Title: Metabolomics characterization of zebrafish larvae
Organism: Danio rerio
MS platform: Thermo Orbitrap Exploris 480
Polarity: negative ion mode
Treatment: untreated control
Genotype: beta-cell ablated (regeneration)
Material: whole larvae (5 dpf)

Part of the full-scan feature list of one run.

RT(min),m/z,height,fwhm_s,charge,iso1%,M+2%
2.59,161.489,1.5e5,5,-,-,-
2.59,287.223,1.3e5,7,-,-,-
2.59,329.197,1.0e5,3,-,-,-
2.59,122.976,1.0e5,19,-,-,-
2.59,317.091,7.9e4,5,-,-,-
2.59,446.201,6.2e4,5,-,-,-
2.60,114.936,3.1e5,12,-,-,-
2.60,238.076,2.3e5,7,-,-,-
2.60,132.868,1.2e5,12,-,-,-
2.60,98.171,1.1e5,4,-,-,-
2.60,178.033,7.6e4,6,-,-,-
2.60,195.078,6.1e4,5,-,-,-
2.61,202.546,6.9e5,5,2,18,-
2.61,446.096,4.1e5,5,1,21,-
2.61,313.079,3.9e5,9,1,24,13
2.61,159.030,1.6e5,7,-,-,-
2.61,406.100,1.3e5,5,-,-,-
2.61,545.279,1.2e5,9,1,46,-
2.61,337.035,1.0e5,5,-,-,-
2.61,203.544,8.5e4,5,-,-,-
2.61,144.923,6.6e4,12,-,-,-
2.61,398.291,6.1e4,12,-,-,-
2.61,475.091,6.1e4,3,-,-,-
2.62,89.024,6.5e5,7,-,-,-
2.62,213.113,5.4e5,7,1,12,-
2.62,123.902,4.4e5,7,-,-,-
2.62,161.009,4.4e5,7,-,-,-
2.62,201.150,4.2e5,5,1,12,-
2.62,375.039,3.5e5,5,1,15,-
2.62,222.023,2.6e5,6,-,-,-
2.62,115.076,2.4e5,3,-,-,-
2.62,125.900,1.9e5,6,-,-,-
2.62,71.014,1.9e5,6,-,-,-
2.62,214.833,1.8e5,5,-,-,-
2.62,212.835,1.4e5,6,-,-,-
2.62,359.171,1.3e5,13,-,-,-
2.62,454.103,1.3e5,5,-,-,-
2.62,181.062,1.3e5,5,-,-,-
2.62,372.275,1.2e5,8,-,-,-
2.62,164.047,1.2e5,7,-,-,-
2.62,218.013,8.1e4,5,-,-,-
2.62,101.061,7.8e4,4,-,-,-
2.62,158.939,6.9e4,12,-,-,-
2.62,188.065,6.4e4,7,-,-,-
2.62,224.028,6.3e4,7,-,-,-
2.62,312.987,6.2e4,5,-,-,-
2.63,303.018,8.3e4,4,-,-,-
2.63,784.641,6.5e4,12,-,-,-
2.64,178.815,3.0e5,5,-,-,-
2.64,895.534,1.5e5,9,1,67,-
2.64,180.813,1.4e5,4,-,-,-
2.64,561.156,6.4e4,5,-,-,-
2.65,170.057,4.2e5,5,-,-,-
2.65,385.065,3.9e5,4,1,17,-
2.65,747.520,3.7e5,14,1,38,-
2.65,126.031,2.8e5,7,-,-,-
2.65,454.329,2.2e5,6,1,25,-
2.65,176.817,1.9e5,3,-,-,-
2.65,350.164,1.7e5,5,-,-,-
2.65,206.034,1.6e5,5,-,-,-
2.65,92.726,1.1e5,5,-,-,-
2.65,217.059,1.1e5,4,-,-,-
2.65,535.197,9.2e4,5,-,-,-
2.65,271.119,8.1e4,26,-,-,-
2.65,265.750,7.7e4,4,-,-,-
2.65,447.260,6.9e4,12,-,-,-
2.65,434.201,6.7e4,4,-,-,-
2.65,175.025,6.6e4,7,-,-,-
2.65,182.009,6.4e4,4,-,-,-
2.65,289.002,6.3e4,3,-,-,-
2.65,172.958,6.2e4,11,-,-,-
2.66,225.008,4.8e5,6,-,-,-
2.66,375.112,2.7e5,4,-,-,-
2.66,98.172,2.7e5,7,-,-,-
2.66,245.139,2.4e5,5,-,-,-
2.66,287.198,2.2e5,5,-,-,-
2.66,185.013,1.8e5,3,-,-,-
2.66,315.694,1.5e5,8,-,-,-
2.66,290.197,1.5e5,3,-,-,-
2.66,252.091,1.4e5,5,-,-,-
2.66,187.061,1.2e5,6,-,-,-
2.66,338.164,1.2e5,5,-,-,-
2.66,154.087,1.2e5,4,-,-,-
2.66,98.283,1.1e5,9,-,-,-
2.66,309.700,9.9e4,10,-,-,-
2.66,304.213,9.4e4,3,-,-,-
2.66,427.176,7.7e4,5,-,-,-
2.66,214.060,7.3e4,5,-,-,-
2.66,171.139,7.2e4,10,-,-,-
2.68,85.004,6.3e5,7,-,-,-
2.68,315.181,5.3e5,4,1,17,-
2.68,787.652,3.7e5,17,-,-,-
2.68,859.532,3.7e5,9,1,69,-
2.68,311.698,3.0e5,8,-,-,-
2.68,222.017,2.8e5,5,-,-,-
2.68,786.649,2.6e5,16,-,-,-
2.68,251.981,2.4e5,5,-,-,-
2.68,229.108,2.3e5,6,-,-,-
2.68,391.285,2.1e5,4,1,32,-
2.68,249.983,2.1e5,5,-,-,-
2.68,200.002,2.1e5,5,-,-,-
2.68,290.143,2.0e5,5,-,-,-
2.68,231.992,1.7e5,4,-,-,-
2.68,348.148,1.6e5,4,-,-,-
2.68,367.178,8.5e4,4,-,-,-
2.68,429.095,7.8e4,4,-,-,-
2.68,358.133,7.5e4,4,-,-,-
2.68,232.958,7.5e4,5,-,-,-
2.68,345.155,6.4e4,12,-,-,-
2.69,268.930,6.3e5,6,1,11,106
2.69,313.696,4.0e5,7,-,-,-
2.69,333.192,2.6e5,5,-,-,-
2.69,431.229,2.2e5,3,-,-,-
2.69,393.007,1.9e5,4,-,-,-
2.69,226.761,1.8e5,6,-,-,-
2.69,871.531,1.6e5,12,-,-,-
2.69,225.017,1.5e5,5,-,-,-
2.69,325.083,1.5e5,5,-,-,-
2.69,92.727,1.4e5,4,-,-,-
2.69,305.679,1.3e5,3,-,-,-
2.69,384.185,1.1e5,5,-,-,-
2.69,260.936,8.9e4,3,-,-,-
2.69,336.128,8.4e4,5,-,-,-
2.69,427.097,8.0e4,4,-,-,-
2.69,230.960,7.9e4,6,-,-,-
2.69,461.076,6.7e4,3,-,-,-
2.69,258.938,6.7e4,3,-,-,-
2.70,171.848,4.6e5,9,-,-,-
2.70,220.767,4.2e5,8,-,-,-
2.70,196.998,2.8e5,4,-,-,-
2.70,303.681,2.6e5,3,-,-,-
2.70,301.683,2.2e5,3,-,-,-
2.70,278.107,1.7e5,10,-,-,-
2.70,785.645,1.5e5,14,-,-,-
2.70,179.844,1.4e5,7,-,-,-
2.70,181.842,1.3e5,7,-,-,-
2.70,384.102,1.3e5,5,-,-,-
2.70,409.117,1.2e5,6,-,-,-
2.70,411.114,1.1e5,5,-,-,-
2.70,296.962,1.0e5,10,-,-,-
2.70,176.850,8.6e4,7,-,-,-
2.70,251.129,6.6e4,6,-,-,-
2.70,342.059,6.6e4,3,-,-,-
2.71,157.087,4.7e5,5,-,-,-
2.71,336.149,3.3e5,5,-,-,-
2.71,401.161,3.2e5,5,1,37,-
2.71,167.028,2.9e5,5,-,-,-
2.71,298.959,1.1e5,8,-,-,-
2.71,343.122,7.4e4,3,-,-,-
2.72,216.981,3.5e5,4,-,-,-
2.72,226.021,2.1e5,5,-,-,-
2.72,260.780,1.5e5,11,-,-,-
2.72,322.133,1.4e5,8,-,-,-
2.72,201.041,1.3e5,14,-,-,-
2.72,123.045,1.1e5,5,-,-,-
2.72,238.018,1.0e5,4,-,-,-
2.72,285.134,7.6e4,29,-,-,-
2.72,138.050,6.8e4,9,-,-,-
2.73,326.270,4.6e5,20,1,23,-
2.73,266.933,4.4e5,5,-,-,-
2.73,187.134,4.0e5,5,1,10,-
2.73,264.935,3.9e5,5,-,-,-
2.73,397.114,3.6e5,5,1,22,-
2.73,392.084,2.6e5,4,-,-,-
2.73,258.782,2.5e5,11,-,-,-
2.73,301.166,2.5e5,5,-,-,-
2.73,507.202,2.4e5,7,1,30,-
2.73,387.145,2.3e5,4,-,-,-
2.73,519.259,1.9e5,5,-,-,-
2.73,292.094,1.6e5,3,-,-,-
2.73,165.056,1.5e5,11,-,-,-
2.73,285.271,1.5e5,17,-,-,-
2.73,298.941,1.3e5,10,-,-,-
2.73,299.187,1.1e5,6,-,-,-
2.73,382.170,1.0e5,3,-,-,-
2.73,368.012,9.9e4,3,-,-,-
2.73,270.117,9.4e4,7,-,-,-
2.73,297.171,7.4e4,7,-,-,-
2.73,146.035,6.6e4,16,-,-,-
2.73,815.674,6.5e4,14,-,-,-
2.73,163.040,6.4e4,3,-,-,-
2.73,203.869,6.0e4,14,-,-,-
2.74,184.001,5.6e5,7,1,11,-
2.74,140.986,4.1e5,11,-,-,-
2.74,519.203,3.5e5,7,1,34,-
2.74,183.502,2.9e5,3,-,-,-
2.74,313.050,2.5e5,5,-,-,-
2.74,334.133,2.1e5,5,-,-,-
2.74,310.096,2.0e5,4,-,-,-
2.74,117.092,1.8e5,4,-,-,-
2.74,300.939,1.5e5,8,-,-,-
2.74,196.536,1.3e5,4,-,-,-
2.74,417.213,1.3e5,3,-,-,-
2.74,256.784,1.2e5,10,-,-,-
2.74,347.208,1.2e5,5,-,-,-
2.74,112.015,1.2e5,9,-,-,-
2.74,337.167,1.1e5,5,-,-,-
2.74,214.029,1.0e5,4,-,-,-
2.74,872.536,9.7e4,9,-,-,-
2.74,285.171,9.3e4,7,-,-,-
